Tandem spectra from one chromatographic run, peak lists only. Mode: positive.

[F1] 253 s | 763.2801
763.2841: 16
745.2747: 12
659.2340: 20
549.1971: 33
531.1848: 17
445.1463: 19
427.1374: 16
399.1446: 12
357.1331: 22
335.1146: 11
317.1028: 41
299.0918: 28
290.1104: 15
289.1071: 81
272.1010: 12
271.0960: 100
261.1112: 19
243.1010: 57
197.0816: 16
189.0911: 29
141.0549: 13
111.0437: 31

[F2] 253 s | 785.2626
785.2625: 100
783.2550: 1
765.2834: 1
699.2307: 1
671.2294: 1
658.2194: 1
657.2151: 2
571.1810: 1
461.1814: 1
317.0999: 1
299.0888: 1
271.1029: 1
255.1199: 1
197.0817: 1
191.0697: 1
123.0415: 1

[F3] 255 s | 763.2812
763.2820: 19
745.2770: 13
659.2336: 16
549.1990: 32
547.1818: 10
532.1887: 10
531.1871: 27
445.1497: 22
427.1415: 14
357.1324: 25
335.1143: 12
317.1022: 44
299.0919: 31
290.1089: 13
289.1070: 74
272.1010: 14
271.0968: 100
261.1114: 17
243.1010: 49
197.0804: 14
189.0912: 24
111.0439: 30

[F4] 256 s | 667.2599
665.2433: 15
409.1612: 21
399.1080: 26
347.1104: 45
341.1581: 41
325.1297: 17
279.0933: 13
255.1215: 11
237.0767: 11
219.0661: 48
211.0608: 38
209.0774: 14
194.0521: 12
193.0494: 100
191.0684: 12
183.0647: 16
165.0519: 24
151.0399: 29
123.0440: 30
113.0597: 42
111.0438: 39
95.0488: 26

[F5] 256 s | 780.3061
764.2848: 26
763.2830: 73
746.2740: 20
745.2689: 32
660.2351: 22
659.2373: 54
549.1964: 61
547.1810: 18
531.1869: 81
445.1502: 39
427.1390: 24
399.1428: 20
357.1360: 38
317.1029: 59
299.0919: 39
289.1076: 95
271.0971: 100
261.1132: 21
243.1019: 47
197.0806: 34
189.0911: 20
111.0439: 37

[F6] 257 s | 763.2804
763.2813: 15
659.2331: 22
549.1967: 28
531.1891: 21
445.1484: 21
427.1390: 18
399.1437: 16
357.1334: 23
335.1125: 14
329.1346: 10
317.1028: 41
299.0922: 32
290.1118: 14
289.1078: 63
272.1024: 20
271.0971: 100
261.1113: 24
243.1026: 58
197.0804: 17
189.0914: 18
141.0556: 10
111.0435: 34

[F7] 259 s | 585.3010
585.2993: 8
428.2213: 3
427.2157: 27
426.2133: 100
371.1144: 4
367.0830: 6
355.0854: 6
340.1734: 3
339.0902: 4
325.1106: 4
298.1639: 5
252.1265: 6
245.1858: 9
230.1397: 4
217.0498: 6
212.1286: 9
184.1301: 3
181.0828: 3
142.0853: 11
138.1273: 5
111.0433: 7
86.0963: 4

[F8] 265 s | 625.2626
625.2621: 14
623.0333: 28
622.0300: 100
558.0167: 5
541.0065: 3
540.0079: 12
477.9901: 6
475.9910: 2
455.9886: 3
413.9767: 2
393.9724: 3

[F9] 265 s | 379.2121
377.2636: 100
376.2601: 45
359.2493: 2
303.1898: 24
302.1877: 22
294.1921: 8
293.2009: 21
292.2029: 20
276.1787: 6
275.1786: 10
235.1712: 3
219.1322: 5
218.1292: 7
210.1319: 8
209.1292: 23
208.1438: 4
207.1353: 2
139.0740: 2

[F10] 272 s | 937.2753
922.2873: 49
921.2792: 100
920.2745: 54
919.2686: 94
891.2795: 34
833.2296: 43
815.2211: 39
707.1973: 74
706.1896: 41
705.1848: 64
689.1829: 70
687.1704: 62
661.1900: 38
603.1478: 44
597.1595: 42
539.1556: 60
493.1095: 37
475.1037: 40
453.1192: 39
431.1110: 37
367.0813: 52
111.0445: 60

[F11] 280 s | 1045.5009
407.2076: 11
381.2181: 4
380.2159: 25
379.2127: 100
324.1873: 2
323.1871: 14
281.1758: 15
264.1680: 8
263.1651: 39
251.0935: 2
245.1537: 4
236.1745: 5
235.1703: 37
217.1592: 4
207.1383: 6
189.1284: 10
167.0704: 3
153.0546: 10
147.1160: 3
127.0390: 17
121.0644: 2
99.0444: 3

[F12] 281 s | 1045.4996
545.2368: 3
381.2177: 4
380.2154: 21
379.2123: 100
361.2018: 3
323.1857: 10
281.1754: 14
264.1685: 7
263.1649: 34
251.0926: 4
245.1536: 3
236.1733: 9
235.1698: 52
225.1493: 3
217.1594: 6
207.1377: 6
207.1017: 2
189.1275: 9
153.0544: 8
151.0748: 2
147.1174: 2
121.0652: 2

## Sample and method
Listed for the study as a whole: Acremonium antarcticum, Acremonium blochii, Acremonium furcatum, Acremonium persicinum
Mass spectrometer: impact HD
Preparation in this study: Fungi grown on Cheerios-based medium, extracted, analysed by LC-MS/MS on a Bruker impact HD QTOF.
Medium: Cheerios-based medium
Method: LC-MS/MS, Bruker impact HD
Title: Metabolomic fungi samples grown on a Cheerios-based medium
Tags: Metabolomic, fungi, Microbes, Cheerios
